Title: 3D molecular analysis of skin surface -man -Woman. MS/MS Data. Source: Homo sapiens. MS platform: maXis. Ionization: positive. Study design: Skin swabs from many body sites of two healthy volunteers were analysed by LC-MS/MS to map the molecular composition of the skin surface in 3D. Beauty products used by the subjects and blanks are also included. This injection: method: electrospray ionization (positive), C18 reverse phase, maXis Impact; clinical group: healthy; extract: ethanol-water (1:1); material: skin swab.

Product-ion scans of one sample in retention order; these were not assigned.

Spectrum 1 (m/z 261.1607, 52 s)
132.104(100)
193.009(61)
130.052(56)
184.993(50)
216.058(49)
169.135(47)
245.087(47)
116.073(46)
217.207(46)
198.115(43)

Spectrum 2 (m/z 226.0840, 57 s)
112.031(100)
97.062(87)
131.022(85)
91.032(81)
163.095(76)
210.187(75)
183.112(74)
181.813(72)
180.061(69)
182.121(69)

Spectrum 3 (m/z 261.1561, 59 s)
169.052(100)
223.047(79)
183.100(77)
199.111(73)
198.107(70)
214.147(70)
132.102(68)
175.997(66)
189.157(66)
189.985(62)

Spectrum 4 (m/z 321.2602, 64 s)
160.132(100)
142.074(60)
131.117(51)
131.001(49)
145.089(49)
217.174(47)
279.190(47)
247.229(46)
201.002(45)
236.897(44)

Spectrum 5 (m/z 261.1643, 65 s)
132.103(100)
133.048(73)
161.022(71)
141.014(60)
203.050(58)
220.082(57)
258.984(49)
130.051(47)
185.082(45)
259.125(44)

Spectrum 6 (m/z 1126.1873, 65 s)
188.075(100)
205.095(64)
981.953(46)
797.816(42)
145.084(35)
206.097(34)
137.062(33)
1013.394(33)
227.068(32)
658.831(32)

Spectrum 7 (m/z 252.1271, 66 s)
177.004(100)
209.153(88)
197.114(71)
120.056(64)
121.039(62)
207.077(58)
214.024(58)
232.086(56)
236.937(47)
112.029(20)

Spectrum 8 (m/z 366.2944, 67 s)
205.099(100)
107.090(91)
144.086(69)
213.082(69)
233.157(68)
233.066(61)
290.689(61)
304.152(59)
80.991(58)
160.137(57)

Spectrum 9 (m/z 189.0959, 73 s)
118.065(100)
146.061(69)
144.082(44)
100.099(32)
154.049(31)
130.965(28)
145.094(28)
175.006(27)
117.068(26)
187.113(26)

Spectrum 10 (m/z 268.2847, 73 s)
221.032(100)
125.953(53)
195.124(52)
97.072(51)
188.982(50)
253.147(48)
177.010(44)
243.094(44)
250.097(44)
176.938(41)

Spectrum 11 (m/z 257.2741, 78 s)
239.150(100)
221.154(92)
255.123(70)
195.097(66)
193.089(65)
133.090(61)
219.206(59)
117.089(57)
140.051(51)
163.079(50)

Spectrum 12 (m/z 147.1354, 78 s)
129.112(100)
133.123(28)
111.106(23)
138.124(23)
143.008(23)
120.106(21)
132.000(21)
122.020(20)
128.018(20)
130.007(19)
